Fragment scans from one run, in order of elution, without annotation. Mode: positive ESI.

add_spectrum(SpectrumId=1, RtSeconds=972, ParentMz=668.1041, peaks=[(419.147, 23), (435.148, 28), (531.022, 22), (585.966, 37), (586.341, 423), (586.993, 34), (587.310, 999), (587.966, 37), (588.292, 153), (588.454, 41)])

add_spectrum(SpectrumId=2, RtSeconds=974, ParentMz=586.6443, peaks=[(232.865, 21), (316.053, 29), (332.959, 23), (360.741, 40), (370.938, 34), (395.022, 43), (413.084, 41), (457.147, 23), (474.092, 521), (474.245, 84), (474.653, 45), (475.179, 618), (475.982, 45), (476.185, 36), (476.374, 21), (530.214, 999), (531.200, 227), (531.712, 49), (532.267, 85), (585.116, 77)])

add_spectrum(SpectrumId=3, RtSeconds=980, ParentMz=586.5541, peaks=[(247.053, 235), (280.991, 162), (283.084, 245), (293.317, 91), (341.866, 373), (390.861, 56), (474.124, 700), (474.347, 160), (475.116, 658), (475.309, 480), (499.209, 138), (513.241, 345), (521.898, 350), (527.303, 181), (530.092, 875), (530.265, 999), (530.382, 160), (531.323, 806), (567.303, 400), (568.145, 136), (570.119, 114)])

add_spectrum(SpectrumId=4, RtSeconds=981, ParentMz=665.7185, peaks=[(212.897, 39), (336.990, 22), (411.084, 37), (425.334, 40), (476.366, 52), (477.146, 28), (491.089, 42), (523.374, 123), (524.240, 25), (530.263, 46), (536.178, 27), (537.303, 35), (545.928, 143), (584.071, 50), (586.300, 999), (587.109, 86), (587.339, 110), (601.835, 41), (608.240, 37), (621.397, 51), (624.397, 46), (640.305, 65), (647.071, 73), (647.396, 38), (648.303, 108), (663.928, 73)])

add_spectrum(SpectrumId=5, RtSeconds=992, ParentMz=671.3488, peaks=[(316.960, 105), (326.758, 151), (388.897, 78), (460.116, 95), (509.429, 70), (510.210, 189), (511.116, 104), (517.365, 61), (541.278, 265), (541.396, 149), (545.303, 97), (555.303, 124), (556.295, 198), (567.293, 745), (568.107, 333), (568.336, 350), (568.491, 92), (569.146, 74), (569.384, 85), (585.279, 756), (585.455, 130), (586.126, 174), (586.450, 297), (593.743, 98), (606.272, 92), (610.523, 68), (611.251, 113), (611.457, 222), (612.334, 230), (627.395, 787), (628.122, 126), (628.458, 269), (629.364, 69), (653.491, 244), (655.366, 86), (669.328, 999)])

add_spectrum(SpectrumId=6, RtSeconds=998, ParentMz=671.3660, peaks=[(257.927, 47), (283.084, 81), (330.959, 70), (364.992, 111), (383.053, 193), (404.803, 170), (413.146, 33), (439.146, 46), (515.210, 90), (524.240, 60), (525.241, 158), (529.145, 39), (541.331, 44), (555.209, 96), (560.397, 74), (561.366, 73), (563.379, 57), (567.285, 548), (568.144, 140), (568.399, 566), (569.157, 178), (569.496, 98), (585.321, 952), (586.417, 292), (591.241, 33), (598.021, 57), (611.300, 116), (615.515, 47), (616.365, 132), (627.149, 152), (628.242, 54), (645.240, 52), (654.304, 299), (655.370, 115), (669.289, 999), (669.500, 309)])

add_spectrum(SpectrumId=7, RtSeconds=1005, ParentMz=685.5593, peaks=[(225.116, 519), (327.147, 586), (328.897, 500), (364.880, 387), (373.929, 293), (376.240, 315), (405.210, 999), (430.834, 576), (466.992, 367), (479.084, 311), (481.022, 436), (501.080, 768), (503.150, 286), (515.212, 354), (520.240, 412), (524.365, 244), (534.115, 247), (542.178, 204), (544.834, 195), (546.489, 161), (558.553, 412), (579.334, 244), (582.897, 348), (599.522, 753), (602.834, 168), (605.897, 233), (611.273, 146), (617.340, 468), (625.177, 147), (641.428, 328), (643.418, 279), (647.402, 374), (655.866, 806), (666.178, 193), (666.961, 246), (669.367, 325)])

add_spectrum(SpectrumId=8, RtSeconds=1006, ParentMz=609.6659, peaks=[(282.142, 91), (282.959, 321), (287.928, 442), (311.084, 593), (313.021, 293), (350.959, 999), (367.072, 48), (387.905, 610), (393.209, 929), (399.042, 42), (435.110, 143), (463.052, 218), (480.923, 134), (517.116, 715), (527.025, 320), (527.771, 212), (528.214, 369), (529.134, 854), (529.417, 220), (531.205, 107), (548.333, 188), (549.743, 79), (565.460, 352), (566.559, 570), (575.396, 552), (590.490, 762), (591.117, 787)])

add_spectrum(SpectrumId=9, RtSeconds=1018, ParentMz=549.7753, peaks=[(152.928, 145), (161.001, 99), (162.959, 75), (176.990, 129), (215.084, 141), (219.142, 58), (228.834, 168), (233.178, 63), (242.929, 385), (243.197, 109), (243.939, 270), (261.049, 809), (262.041, 271), (279.000, 390), (280.022, 162), (285.175, 190), (294.053, 94), (298.159, 125), (365.929, 183), (369.116, 215), (376.991, 82), (383.116, 57), (392.960, 151), (420.053, 63), (466.899, 109), (468.773, 78), (476.928, 93), (505.209, 77), (507.491, 173), (530.743, 222), (531.056, 790), (531.348, 999), (531.501, 277), (532.361, 287), (533.109, 112), (539.369, 189)])

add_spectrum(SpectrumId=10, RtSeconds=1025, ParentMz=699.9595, peaks=[(210.053, 284), (230.834, 412), (268.991, 223), (285.084, 135), (308.146, 112), (331.866, 212), (339.147, 282), (356.901, 299), (357.366, 554), (358.959, 175), (374.928, 75), (388.990, 272), (398.084, 300), (428.758, 111), (429.058, 933), (429.161, 163), (430.153, 453), (439.958, 94), (445.093, 76), (447.209, 296), (503.054, 331), (537.178, 133), (566.429, 219), (601.459, 160), (606.051, 91), (610.554, 200), (635.272, 232), (645.553, 231), (662.650, 76), (663.647, 372), (665.616, 281), (679.457, 75), (680.641, 884), (681.586, 999), (682.645, 500), (683.334, 206)])

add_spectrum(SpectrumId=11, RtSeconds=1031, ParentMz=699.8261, peaks=[(198.959, 180), (357.062, 262), (358.303, 92), (385.099, 540), (413.053, 69), (427.209, 66), (429.115, 999), (429.990, 190), (438.929, 136), (440.678, 59), (467.085, 97), (537.178, 110), (538.741, 252), (541.118, 62), (542.008, 177), (600.335, 59), (608.178, 120), (616.460, 81), (616.662, 79), (616.933, 107), (617.458, 79), (617.655, 61), (632.585, 140), (654.272, 68), (655.271, 43), (662.484, 57), (664.678, 69), (665.086, 93), (680.556, 728), (680.684, 103), (681.274, 175), (681.648, 377), (682.742, 93), (683.240, 116), (683.459, 70), (690.711, 91)])

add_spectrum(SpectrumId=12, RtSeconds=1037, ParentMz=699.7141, peaks=[(321.053, 262), (339.085, 195), (357.178, 175), (375.022, 205), (415.771, 218), (429.100, 668), (429.959, 174), (444.812, 229), (446.185, 97), (463.397, 114), (558.271, 72), (600.491, 339), (601.364, 57), (618.030, 115), (618.693, 96), (635.021, 81), (654.198, 188), (662.428, 144), (663.079, 39), (663.657, 197), (680.456, 643), (680.653, 303), (680.725, 106), (681.248, 535), (681.641, 999), (682.455, 27), (682.661, 119), (682.943, 42), (683.678, 263)])

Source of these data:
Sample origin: Fungi
Acquired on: amaZon X
Study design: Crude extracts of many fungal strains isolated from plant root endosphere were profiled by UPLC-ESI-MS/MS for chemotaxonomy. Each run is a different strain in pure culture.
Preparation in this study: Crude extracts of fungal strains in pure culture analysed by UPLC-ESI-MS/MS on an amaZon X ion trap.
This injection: setting: root endosphere isolate; material: crude extract of pure fungal culture; method: UPLC-ESI-MS/MS, amaZon X
Study: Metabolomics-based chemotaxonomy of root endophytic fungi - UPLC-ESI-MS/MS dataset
